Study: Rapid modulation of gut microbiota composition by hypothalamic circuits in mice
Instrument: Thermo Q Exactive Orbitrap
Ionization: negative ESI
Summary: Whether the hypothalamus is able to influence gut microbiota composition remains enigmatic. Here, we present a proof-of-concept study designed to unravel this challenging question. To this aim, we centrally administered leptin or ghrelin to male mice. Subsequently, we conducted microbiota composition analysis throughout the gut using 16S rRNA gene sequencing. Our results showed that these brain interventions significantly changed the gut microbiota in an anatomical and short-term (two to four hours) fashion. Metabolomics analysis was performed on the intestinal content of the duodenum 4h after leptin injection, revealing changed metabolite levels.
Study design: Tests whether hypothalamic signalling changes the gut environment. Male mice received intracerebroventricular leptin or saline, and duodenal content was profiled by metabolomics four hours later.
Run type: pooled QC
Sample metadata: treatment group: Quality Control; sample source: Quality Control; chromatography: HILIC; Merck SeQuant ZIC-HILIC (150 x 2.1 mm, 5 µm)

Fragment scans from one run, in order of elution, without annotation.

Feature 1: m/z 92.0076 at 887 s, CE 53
78.948: 85, 76.434: 100, 63.826: 80

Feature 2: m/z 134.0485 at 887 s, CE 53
134.049: 100, 129.170: 17, 116.009: 18, 107.037: 57, 101.909: 18, 91.992: 29, 72.018: 17, 71.953: 13, 54.038: 13

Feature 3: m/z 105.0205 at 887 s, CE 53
105.020: 27, 99.368: 18, 95.470: 15, 83.452: 14, 77.136: 16, 74.155: 16, 72.716: 17, 68.747: 12, 66.608: 14, 59.014: 100

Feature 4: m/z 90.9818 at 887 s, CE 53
74.987: 100, 69.493: 98, 66.144: 91, 65.852: 99, 50.339: 89

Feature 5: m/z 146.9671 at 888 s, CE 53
91.991: 9, 89.582: 9, 77.996: 9, 61.988: 100

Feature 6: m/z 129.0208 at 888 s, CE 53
84.944: 100, 66.668: 37, 57.919: 34, 52.657: 28

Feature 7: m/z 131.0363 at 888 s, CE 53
120.917: 60, 108.055: 61, 91.992: 100, 85.618: 55, 85.162: 58, 68.680: 63, 64.617: 56

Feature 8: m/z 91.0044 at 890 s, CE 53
58.583: 100, 57.478: 83, 53.315: 84

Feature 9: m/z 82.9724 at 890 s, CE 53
80.293: 96, 77.962: 91, 76.408: 88, 75.402: 100, 72.407: 83, 70.473: 83, 63.554: 89, 63.115: 96

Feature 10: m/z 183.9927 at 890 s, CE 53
178.016: 9, 113.991: 10, 112.987: 12, 90.098: 10, 69.999: 46, 68.996: 100, 58.984: 8

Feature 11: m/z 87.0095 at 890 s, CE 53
75.194: 100

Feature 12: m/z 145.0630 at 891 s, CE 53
106.632: 82, 94.499: 74, 91.991: 100, 83.228: 71, 66.532: 72, 63.556: 61, 58.183: 74, 56.667: 66, 53.526: 62

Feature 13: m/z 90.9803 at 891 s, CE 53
78.149: 100, 64.510: 98, 64.170: 92, 57.507: 79, 54.345: 99, 52.888: 86, 52.567: 96

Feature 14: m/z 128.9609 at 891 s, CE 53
91.990: 26, 85.976: 24, 84.944: 100, 53.991: 28

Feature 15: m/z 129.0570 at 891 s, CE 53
115.588: 29, 111.024: 37, 84.944: 100

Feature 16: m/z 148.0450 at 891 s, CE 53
119.204: 100, 96.363: 78, 67.604: 71, 67.334: 67, 66.108: 85, 50.677: 78

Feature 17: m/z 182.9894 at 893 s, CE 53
112.987: 23, 68.996: 100

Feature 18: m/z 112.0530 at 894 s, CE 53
112.053: 100, 77.909: 2, 71.977: 3, 66.719: 3, 59.502: 3

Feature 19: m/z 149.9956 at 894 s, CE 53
133.949: 100, 77.287: 79

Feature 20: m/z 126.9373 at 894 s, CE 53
92.952: 15, 91.992: 52, 82.947: 100, 54.079: 14

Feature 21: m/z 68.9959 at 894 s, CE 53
53.952: 100

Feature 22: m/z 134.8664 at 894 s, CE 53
134.867: 26, 92.026: 100, 91.993: 12, 91.988: 11, 89.025: 13, 66.010: 16, 65.015: 41, 61.981: 6, 51.073: 5

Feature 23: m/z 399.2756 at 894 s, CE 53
199.183: 26, 192.685: 27, 177.502: 25, 100.919: 27, 91.990: 100, 90.218: 26, 85.521: 26, 53.407: 24, 51.401: 21

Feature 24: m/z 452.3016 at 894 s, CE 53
307.292: 41, 225.964: 37, 199.133: 45, 108.121: 32, 107.906: 38, 107.898: 40, 91.993: 100, 82.102: 36

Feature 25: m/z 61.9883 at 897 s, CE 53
61.988: 100

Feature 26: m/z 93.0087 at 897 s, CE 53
80.373: 92, 78.373: 89, 64.486: 100, 64.007: 91, 63.883: 93, 60.586: 93

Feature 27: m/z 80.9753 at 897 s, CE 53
60.215: 100

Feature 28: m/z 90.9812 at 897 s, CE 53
82.074: 100, 63.878: 88, 62.584: 92, 51.788: 82

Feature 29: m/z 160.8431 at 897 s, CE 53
150.969: 88, 91.994: 78, 91.989: 100, 57.922: 66

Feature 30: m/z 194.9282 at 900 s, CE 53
96.961: 100, 79.958: 14
